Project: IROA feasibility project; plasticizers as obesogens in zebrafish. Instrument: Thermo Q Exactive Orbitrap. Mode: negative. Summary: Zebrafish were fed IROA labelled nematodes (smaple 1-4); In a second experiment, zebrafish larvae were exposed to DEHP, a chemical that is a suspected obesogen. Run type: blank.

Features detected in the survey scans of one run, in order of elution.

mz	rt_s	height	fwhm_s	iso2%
380.929	39	2.7e4	3	-
114.936	39	2.5e4	2	-
394.890	39	2.5e4	2	-
558.879	39	2.3e4	2	-
694.878	39	2.0e4	1	-
652.852	39	1.8e4	1	-
362.920	39	1.7e4	2	-
322.914	39	1.6e4	2	-
330.923	39	1.3e4	2	-
168.973	39	1.2e4	2	-
289.950	39	1.2e4	1	-
348.893	39	7.5e3	2	-
512.845	39	6.6e3	1	-
276.934	39	6.5e3	3	-
333.940	39	6.4e3	1	-
582.882	39	6.2e3	1	-
656.883	39	4.6e4	2	-
516.878	39	4.5e4	2	-
580.866	39	3.9e4	1	-
332.921	39	3.9e4	2	-
584.865	39	3.1e4	1	-
138.964	39	3.0e4	4	-
470.925	39	2.7e4	1	-
358.947	39	2.6e4	2	-
442.894	39	2.6e4	2	-
724.873	39	2.5e4	1	-
444.890	39	2.5e4	2	-
244.928	39	2.4e4	2	-
514.860	39	2.4e4	1	-
144.975	39	2.4e4	5	-
512.879	39	2.2e4	2	-
230.975	39	2.1e4	3	-
510.882	39	2.0e4	2	-
336.941	39	1.8e4	2	-
250.941	39	1.8e4	2	-
238.912	39	1.5e4	2	-
474.896	39	1.4e4	2	-
186.002	39	1.3e4	3	-
390.902	39	8.8e3	2	-
586.880	39	4.0e4	2	-
446.875	39	4.0e4	2	-
236.916	39	3.9e4	3	-
126.944	39	3.8e4	3	-
304.903	39	3.7e4	2	-
356.907	39	3.1e4	2	-
604.875	39	3.0e4	1	-
664.851	39	2.8e4	1	-
490.865	39	2.7e4	2	-
199.981	39	2.7e4	3	-
654.869	39	2.7e4	1	-
466.880	39	2.1e4	1	-
602.845	39	1.9e4	1	-
372.892	39	1.7e4	2	-
398.893	39	1.5e4	1	-
574.845	39	1.3e4	1	-
534.868	39	1.3e4	1	-
370.876	39	7.5e3	2	-
171.002	39	6.2e3	3	-
296.948	39	6.1e3	1	-
264.934	39	3.9e4	2	-
400.908	39	3.7e4	2	-
330.905	39	3.7e4	2	-
184.970	39	3.4e4	4	-
170.944	39	3.3e4	2	-
292.951	39	3.0e4	2	-
514.895	39	2.9e4	2	-
148.944	39	2.8e4	3	-
92.025	39	2.6e4	6	-
328.916	39	2.5e4	2	-
89.077	39	2.4e4	3	-
140.980	39	2.2e4	3	-
462.877	39	2.1e4	2	-
326.903	39	1.9e4	3	-
760.847	39	1.8e4	2	-
350.896	39	1.5e4	1	-
116.934	39	1.5e4	2	-
206.952	39	1.4e4	2	-
121.986	39	1.1e4	3	-
464.867	39	6.3e3	1	-
582.843	39	6.1e3	1	-
262.919	40	4.7e4	2	-
440.895	40	3.4e4	2	-
552.867	40	2.3e4	2	-
280.906	40	1.7e4	2	-
306.902	40	1.5e4	2	-
167.991	40	7.6e3	3	-
254.884	40	6.8e3	2	-
394.863	40	6.4e3	2	-
100.985	40	3.4e4	4	-
286.934	40	1.3e4	2	-
225.966	40	6.7e3	2	-
300.903	40	6.5e3	2	-
642.859	40	1.4e4	2	-
254.916	40	1.4e4	1	-
74.961	40	1.3e4	1	-
324.888	40	1.3e4	3	-
392.879	40	1.2e4	3	-
116.025	40	6.9e3	5	-
186.929	40	1.9e4	2	-
229.963	40	1.3e4	4	-
132.868	40	1.1e4	1	-
212.966	40	1.0e4	4	-
118.942	41	2.8e4	2	-
208.937	41	4.6e4	3	-
148.954	41	4.1e4	3	-
164.947	41	3.1e4	2	-
94.980	41	1.4e4	3	-
256.901	41	1.2e4	5	-
133.014	41	1.6e4	3	-
248.919	41	1.2e4	3	-
230.956	41	7.4e3	1	-
226.918	41	6.1e3	1	-
172.958	42	2.1e4	2	-
98.955	42	1.8e4	1	-
231.956	42	3.8e4	3	-
218.962	42	6.6e3	2	-
119.947	42	5.8e3	2	-
170.833	42	1.2e4	1	-
210.932	42	9.9e3	1	-
136.932	42	1.3e4	3	-
92.928	42	8.8e3	4	-
134.994	43	3.9e4	4	-
100.988	43	3.2e4	4	-
80.974	43	3.1e4	164	-
222.936	43	2.1e4	4	-
232.914	43	1.1e4	7	-
168.836	43	1.0e4	1	-
166.924	43	1.6e4	3	-
229.916	43	9.7e3	6	-
208.917	43	1.6e4	2	-
171.910	43	9.4e3	4	-
170.974	43	1.2e4	4	-
263.939	43	1.1e4	4	-
260.969	43	1.1e4	4	-
324.985	43	1.0e4	4	-
156.963	44	1.0e4	3	-
215.996	44	3.1e4	3	-
205.983	44	1.5e4	2	-
188.984	44	1.9e4	2	-
162.839	44	1.5e4	2	-
140.994	44	1.5e4	2	-
258.021	44	1.1e4	2	-
238.878	44	9.1e3	3	-
176.005	44	4.6e4	2	-
234.008	44	3.8e4	2	-
218.993	44	3.6e4	2	-
290.015	44	2.5e4	2	-
121.012	44	1.8e4	2	-
274.983	44	1.6e4	1	-
289.020	44	1.5e4	1	-
150.026	44	1.5e4	2	-
147.008	44	1.5e4	2	-
263.034	44	1.4e4	1	-
262.038	44	1.4e4	1	-
131.013	44	1.4e4	1	-
219.028	44	1.3e4	2	-
192.994	44	1.2e4	2	-
111.020	44	1.2e4	2	-
184.006	44	1.0e4	2	-
235.005	45	3.3e4	2	-
151.022	45	3.2e4	2	-
245.012	45	3.1e4	2	-
230.975	45	2.7e4	3	-
291.013	45	2.3e4	2	-
186.969	45	2.1e4	2	-
204.017	45	2.0e4	1	-
160.990	45	1.9e4	3	-
278.015	45	1.5e4	1	-
218.031	45	1.5e4	1	-
160.842	45	1.4e4	4	-
257.025	45	1.2e4	2	-
249.001	45	1.1e4	2	-
212.022	45	1.1e4	1	-
179.014	45	1.1e4	2	-
120.016	45	1.0e4	2	-
258.971	45	6.5e3	3	-
102.005	45	6.1e3	1	-
214.014	45	4.4e4	2	-
213.018	45	3.7e4	2	-
217.997	45	3.2e4	3	-
172.005	45	2.9e4	3	-
148.990	45	1.7e4	2	-
273.986	45	1.6e4	1	-
197.985	45	1.4e4	3	-
189.005	45	1.3e4	2	-
126.000	45	9.3e3	3	-
215.000	45	8.2e3	4	-
229.980	45	6.2e3	2	-
174.986	45	3.0e4	3	-
103.024	45	1.2e4	1	-
178.018	45	1.2e4	2	-
248.005	45	1.1e4	1	-
107.013	45	1.1e4	2	-
446.901	45	1.1e4	1	-
173.990	45	1.7e4	2	-
191.946	45	1.3e4	2	-
171.009	45	6.5e3	3	-
173.966	45	5.8e3	1	-
129.976	46	1.3e4	2	-
78.958	46	1.7e4	6	-
